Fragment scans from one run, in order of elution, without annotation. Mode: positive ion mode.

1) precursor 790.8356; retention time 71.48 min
[
[184.073,100]
[185.076,15]
[186.077,5]
]

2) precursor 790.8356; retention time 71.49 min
[
[755.941,100]
[773.926,30]
[605.655,24]
[772.969,15]
[737.927,11]
[755.233,6]
[184.070,5]
]

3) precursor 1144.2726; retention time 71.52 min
[
[891.786,100]
[1126.205,61]
[892.769,35]
[639.385,18]
[1108.372,15]
[1138.171,14]
[1127.262,13]
[1084.278,12]
[608.935,11]
[582.697,8]
[387.143,8]
[1088.017,8]
[891.163,8]
[909.716,8]
[640.509,8]
[1070.492,7]
[962.149,7]
[983.264,7]
[1019.659,6]
[1056.404,6]
[1041.004,5]
[566.533,5]
]

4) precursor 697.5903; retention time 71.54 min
[
[580.756,100]
[489.473,37]
[679.741,31]
[409.404,23]
[435.435,22]
[503.504,21]
[475.455,20]
[421.399,18]
[543.543,18]
[463.459,18]
[571.611,17]
[449.436,17]
[369.398,16]
[367.346,15]
[585.587,15]
[477.493,14]
[627.631,13]
[395.358,13]
[583.701,12]
[529.569,12]
[531.564,12]
[491.481,11]
]

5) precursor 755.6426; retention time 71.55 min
[
[610.818,100]
[609.819,74]
[737.921,38]
[608.815,14]
[737.024,8]
[614.821,5]
]

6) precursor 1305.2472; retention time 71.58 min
[
[1287.389,100]
[694.770,70]
[680.767,64]
[722.693,62]
[700.723,57]
[678.833,56]
[695.864,49]
[696.847,30]
[652.752,29]
[724.902,25]
[681.587,20]
[693.853,19]
[667.790,16]
[668.664,14]
[1269.494,14]
[730.631,13]
[1288.323,13]
[666.777,13]
[1245.175,12]
[682.821,12]
[670.767,12]
[723.720,12]
]

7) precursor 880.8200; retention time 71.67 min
[
[579.676,100]
[578.710,77]
[580.689,76]
[581.688,74]
[607.688,69]
[606.713,56]
[577.691,25]
[863.985,22]
[605.754,16]
[553.641,7]
[552.667,7]
[863.104,5]
]

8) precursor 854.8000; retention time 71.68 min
[
[581.629,100]
[580.679,87]
[553.609,67]
[552.649,65]
[579.687,24]
[551.677,21]
]

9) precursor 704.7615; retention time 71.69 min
[
[687.854,100]
[686.846,68]
[340.424,42]
[284.350,27]
[669.865,14]
[685.914,12]
[184.077,12]
[579.570,7]
[674.995,5]
[668.930,5]
[673.981,5]
[563.689,5]
[677.000,4]
[644.831,4]
]

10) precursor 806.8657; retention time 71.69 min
[
[184.073,100]
[185.076,8]
[125.000,5]
]

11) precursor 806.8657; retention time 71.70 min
[
[789.933,100]
[788.997,82]
[771.952,44]
[183.986,18]
[753.980,13]
[788.220,10]
[640.801,8]
[734.891,7]
[437.337,7]
[747.799,7]
[731.820,6]
[439.224,6]
[774.906,6]
[438.299,5]
[732.845,5]
[535.593,5]
[746.796,5]
[748.632,5]
[760.828,4]
[791.062,4]
[523.584,4]
[665.642,4]
]

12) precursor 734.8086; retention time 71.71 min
[
[184.073,100]
[734.810,36]
[478.533,7]
[97.101,7]
[715.750,6]
[506.565,5]
[111.117,5]
[125.000,5]
[646.721,4]
]

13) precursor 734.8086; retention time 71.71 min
[
[717.911,100]
[717.018,33]
[715.909,27]
[184.051,13]
]

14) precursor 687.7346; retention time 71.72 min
[
[669.807,100]
[660.832,21]
[603.751,14]
[390.460,12]
[631.710,10]
[379.436,9]
[435.521,9]
[418.475,8]
[337.268,8]
[617.717,8]
[519.671,8]
[589.763,8]
[561.774,8]
[463.546,7]
[491.576,7]
[432.206,7]
[575.828,7]
[505.756,7]
[670.787,7]
[351.395,7]
[547.684,7]
[477.564,7]
]

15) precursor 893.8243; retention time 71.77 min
[
[876.065,100]
[594.670,72]
[592.621,65]
[763.040,63]
[593.657,61]
[876.973,42]
[578.644,42]
[620.651,40]
[566.682,39]
[606.666,37]
[591.664,35]
[608.720,31]
[577.618,30]
[605.681,28]
[619.742,28]
[637.733,25]
[636.682,24]
[875.162,23]
[648.753,22]
[565.682,21]
[580.734,17]
[537.736,17]
]

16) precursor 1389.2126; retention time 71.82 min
[
[1372.556,100]
[762.808,83]
[765.259,72]
[1330.612,43]
[753.800,39]
[781.786,38]
[1346.588,33]
[779.914,31]
[789.929,29]
[1088.332,27]
[766.810,26]
[613.720,26]
[1371.611,25]
[751.845,24]
[807.347,23]
[1061.961,23]
[1331.658,22]
[779.207,22]
[1355.555,21]
[775.743,20]
[1214.556,20]
[1121.989,20]
]

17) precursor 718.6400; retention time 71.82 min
[
[370.372,100]
[371.407,56]
[369.399,39]
[701.777,25]
[700.879,16]
[577.621,15]
[699.856,7]
]

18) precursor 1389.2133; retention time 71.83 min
[
[764.911,100]
[1371.620,68]
[778.845,48]
[781.979,42]
[754.760,40]
[1370.672,33]
[762.840,32]
[1357.510,27]
[1328.575,25]
[783.897,25]
[1029.057,23]
[1332.151,22]
[790.957,22]
[1218.525,21]
[768.012,21]
[753.832,20]
[784.893,19]
[782.806,19]
[765.852,19]
[752.806,18]
[792.767,17]
[1319.360,17]
]

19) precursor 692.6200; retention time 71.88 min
[
[675.807,100]
[370.441,59]
[371.418,37]
[369.411,28]
[674.692,22]
[356.407,11]
]

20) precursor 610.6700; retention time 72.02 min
[
[591.973,100]
[592.915,7]
]

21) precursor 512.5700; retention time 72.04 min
[
[357.391,100]
[358.394,98]
[356.388,18]
]

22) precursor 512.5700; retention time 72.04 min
[
[358.442,100]
]

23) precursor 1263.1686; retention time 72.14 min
[
[680.778,100]
[1245.516,65]
[652.711,63]
[1233.072,45]
[1203.438,43]
[1008.819,39]
[610.650,36]
[653.624,34]
[919.124,26]
[1056.908,24]
[768.146,22]
[611.742,22]
[1133.311,21]
[638.711,21]
[624.683,21]
[554.820,19]
[1116.489,18]
[1175.366,18]
[636.864,17]
[603.701,17]
[1231.248,17]
[1090.573,16]
]

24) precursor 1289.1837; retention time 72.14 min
[
[680.772,100]
[652.785,83]
[1271.391,80]
[653.755,46]
[666.700,37]
[678.752,37]
[681.915,30]
[654.649,28]
[683.591,25]
[1253.890,25]
[1231.191,24]
[698.669,23]
[1270.438,22]
[1090.161,17]
[1235.608,16]
[1257.417,15]
[1229.489,15]
[1146.571,15]
[1201.417,14]
[706.821,14]
[543.415,14]
[638.778,13]
]

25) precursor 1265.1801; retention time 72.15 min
[
[1247.600,100]
[653.763,53]
[638.601,34]
[678.819,29]
[680.661,29]
[652.741,27]
[1229.635,27]
[654.885,24]
[1248.608,22]
[1205.679,21]
[1246.928,19]
[1235.113,18]
[682.726,17]
[1176.534,16]
[704.370,16]
[1179.198,15]
[1219.905,15]
[743.925,14]
[610.664,13]
[640.627,12]
[627.487,12]
[853.980,12]
]

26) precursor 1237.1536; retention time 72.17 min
[
[1219.434,100]
[652.772,35]
[1177.246,35]
[610.722,28]
[1205.523,17]
[625.849,17]
[1181.011,16]
[1201.278,14]
[1218.634,13]
[654.813,12]
[1220.394,11]
[1202.216,10]
[1163.460,10]
[1191.467,10]
[626.643,9]
[638.683,9]
[1052.143,8]
[1179.401,8]
[1206.856,8]
[1109.316,7]
[1195.368,7]
[758.165,7]
]

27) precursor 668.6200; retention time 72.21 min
[
[252.018,100]
[522.707,99]
[371.354,91]
[283.257,89]
[279.279,87]
[380.235,85]
[478.908,81]
[533.654,80]
[114.901,77]
[428.417,76]
[101.062,73]
[168.061,73]
[122.114,72]
[333.748,71]
[298.961,69]
[557.998,68]
[101.014,67]
[168.194,63]
]

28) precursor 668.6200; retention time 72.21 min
[
[370.448,100]
[371.431,73]
[650.676,26]
[651.764,26]
[632.647,7]
[610.540,6]
]

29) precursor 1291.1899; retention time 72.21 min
[
[680.573,100]
[1160.115,13]
[708.608,11]
[1268.507,8]
[541.866,7]
[251.984,6]
[1185.630,6]
[94.927,6]
[265.309,6]
[1061.450,6]
[776.397,5]
[261.315,5]
[652.414,5]
[270.338,5]
[262.969,5]
[1219.767,5]
[1166.265,5]
[213.258,5]
[204.150,5]
[570.625,5]
[1171.921,5]
[137.907,5]
]

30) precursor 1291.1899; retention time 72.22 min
[
[680.796,100]
[1273.390,19]
[708.838,15]
[652.704,9]
[694.845,8]
[1231.406,7]
]

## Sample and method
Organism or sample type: Homo sapiens
Instrument: LTQ Orbitrap Velos
Study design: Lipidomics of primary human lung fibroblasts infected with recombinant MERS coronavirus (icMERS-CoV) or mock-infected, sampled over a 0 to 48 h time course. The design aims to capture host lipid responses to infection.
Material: primary lung fibroblasts
Method: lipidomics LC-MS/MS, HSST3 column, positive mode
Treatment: icMERS-CoV infection
Time: 48 h
Dataset: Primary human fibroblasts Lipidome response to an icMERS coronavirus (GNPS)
